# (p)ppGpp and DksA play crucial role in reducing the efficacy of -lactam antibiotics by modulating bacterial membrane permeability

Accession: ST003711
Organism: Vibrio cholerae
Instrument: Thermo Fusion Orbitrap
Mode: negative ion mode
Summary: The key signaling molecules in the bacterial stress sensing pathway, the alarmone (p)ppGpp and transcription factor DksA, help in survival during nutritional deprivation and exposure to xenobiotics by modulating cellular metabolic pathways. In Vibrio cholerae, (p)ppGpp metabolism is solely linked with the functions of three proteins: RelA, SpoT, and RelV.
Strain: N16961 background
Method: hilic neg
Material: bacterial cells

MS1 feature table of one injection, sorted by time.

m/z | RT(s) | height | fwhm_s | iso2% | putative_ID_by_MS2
185.0220 | 166 | 5.0e5 | 9 | - | C4H10O6P-
421.1101 | 166 | 4.5e5 | 9 | - |
137.0355 | 166 | 3.9e5 | 9 | - | C6H5N2O2-
152.9957 | 166 | 3.4e5 | 7 | - | C3H6O5P-
217.1194 | 166 | 2.2e5 | 9 | - | C9H17N2O4-
131.0348 | 166 | 2.1e5 | 16 | - | C5H7O4-
103.0399 | 166 | 1.7e5 | 7 | - | C4H7O3-
288.1566 | 166 | 1.6e5 | 9 | - |
372.1050 | 166 | 1.3e5 | 7 | - | C14H18N3O9-
75.0086 | 166 | 9.0e4 | 11 | - |
171.0298 | 166 | 8.9e4 | 7 | - |
390.1156 | 166 | 8.7e4 | 7 | - |
429.0917 | 166 | 7.8e4 | 7 | - |
161.0454 | 166 | 7.6e4 | 9 | - |
116.0351 | 166 | 7.4e4 | 9 | - |
201.1245 | 166 | 6.9e4 | 9 | - |
343.1988 | 166 | 6.7e4 | 9 | - |
197.0092 | 166 | 6.0e4 | 9 | - |
177.0404 | 168 | 1.8e6 | 11 | 1 |
283.0685 | 168 | 1.2e6 | 9 | - |
87.0086 | 168 | 3.2e5 | 12 | - |
258.1460 | 168 | 2.0e5 | 9 | - | C11H20N3O4-
227.1402 | 168 | 1.6e5 | 12 | - | C11H19N2O3-
200.0565 | 168 | 1.5e5 | 9 | - |
211.0013 | 168 | 1.4e5 | 11 | - | C5H8O7P-
244.1303 | 168 | 1.1e5 | 11 | - |
274.1411 | 168 | 9.6e4 | 9 | - |
171.0662 | 168 | 9.2e4 | 11 | - |
159.0298 | 168 | 9.1e4 | 11 | - |
359.1250 | 168 | 8.9e4 | 9 | - |
262.0392 | 168 | 8.8e4 | 9 | - |
187.1088 | 168 | 8.0e4 | 11 | - |
357.0011 | 168 | 7.9e4 | 9 | - |
187.0975 | 168 | 7.7e4 | 9 | - |
127.0399 | 168 | 7.2e4 | 9 | - |
187.0724 | 168 | 6.1e4 | 9 | - |
129.0192 | 168 | 6.1e4 | 14 | - |
215.0674 | 170 | 3.1e5 | 9 | - | C8H11N2O5-
326.1107 | 170 | 3.1e5 | 16 | - |
105.0191 | 170 | 3.0e5 | 12 | - | C3H5O4-
266.0896 | 170 | 1.1e5 | 16 | - | C10H12N5O4-
216.0514 | 170 | 7.9e4 | 12 | - |
358.1985 | 170 | 7.7e4 | 14 | - |
302.0663 | 172 | 4.5e5 | 9 | 32 |
149.0454 | 172 | 1.5e5 | 21 | - | C5H9O5-
389.2911 | 172 | 1.4e5 | 34 | - | C21H41O6-
417.3224 | 172 | 7.4e4 | 16 | - |
251.0787 | 173 | 3.1e5 | 12 | - | Deoxyinosine, C10H12N4O4 [M-H]-
115.0763 | 173 | 8.5e4 | 85 | - |
179.0560 | 173 | 7.9e4 | 21 | - |
101.0606 | 173 | 7.0e4 | 195 | - | C5H9O2-
311.1688 | 173 | 6.0e4 | 58 | - |
117.0192 | 175 | 2.9e6 | 14 | 1 | C4H5O4-
450.3591 | 175 | 1.2e6 | 7 | - | C27H48NO4-
73.0293 | 175 | 2.8e5 | 14 | - |
436.3434 | 175 | 2.5e5 | 5 | - |
426.3146 | 175 | 1.3e5 | 5 | - |
99.0086 | 175 | 7.5e4 | 14 | - |
209.0667 | 175 | 7.2e4 | 20 | - |
145.0141 | 175 | 6.4e4 | 18 | - |
422.3278 | 177 | 3.7e6 | 5 | 4 |
408.3122 | 177 | 7.5e5 | 5 | - |
398.2833 | 177 | 3.2e5 | 5 | 31 |
405.3124 | 177 | 2.7e5 | 5 | - |
384.2677 | 177 | 1.2e5 | 5 | - |
394.2964 | 177 | 1.1e5 | 5 | - |
374.2389 | 177 | 1.1e5 | 5 | - |
376.2359 | 177 | 6.2e4 | 5 | - |
630.3875 | 179 | 1.1e5 | 7 | - |
110.0358 | 180 | 1.3e5 | 20 | - |
134.8945 | 182 | 3.3e5 | 37 | - |
136.8915 | 182 | 1.1e5 | 16 | - |
571.1311 | 184 | 2.7e5 | 16 | 28 | C20H24ClN8O10-
609.0873 | 184 | 8.0e4 | 46 | 47 |
477.1728 | 184 | 7.5e4 | 11 | - |
645.0639 | 184 | 6.4e4 | 44 | 67 |
376.9829 | 187 | 6.7e4 | 51 | - |
341.0062 | 189 | 3.1e5 | 50 | - |
343.0035 | 191 | 1.1e5 | 50 | - |
414.9388 | 191 | 7.4e4 | 50 | 79 |
293.0660 | 195 | 5.9e4 | 23 | 33 |
218.1034 | 198 | 1.2e5 | 9 | - | C9H17NO5 [M-H]-
162.8390 | 202 | 8.5e4 | 67 | - |
245.0433 | 214 | 2.4e6 | 57 | - | C6H14O8P-
513.1242 | 216 | 6.8e4 | 19 | - | C16H26N4O13P-
267.0737 | 218 | 1.1e7 | 48 | 1 |
303.0503 | 218 | 1.5e6 | 48 | 33 | C10H12ClN4O5-
535.1544 | 218 | 3.8e5 | 23 | 4 | C20H23N8O10-
365.0506 | 218 | 2.5e5 | 48 | - |
573.1103 | 218 | 1.9e5 | 46 | 6 |
351.0350 | 218 | 1.8e5 | 46 | - |
268.0710 | 218 | 1.6e5 | 48 | 9 |
330.0693 | 218 | 1.5e5 | 44 | - | C10H12N5O8-
115.0763 | 228 | 8.2e4 | 119 | - |
150.0420 | 230 | 9.7e5 | 30 | - | guanine, C5H5N5O [M-H]-
128.9594 | 230 | 7.0e4 | 18 | - |
186.0188 | 234 | 6.1e4 | 20 | - |
300.1818 | 235 | 8.4e4 | 12 | - | C15H26NO5-
266.0897 | 239 | 1.0e5 | 39 | - | C10H12N5O4-
137.0355 | 241 | 8.5e4 | 11 | - | C6H5N2O2-
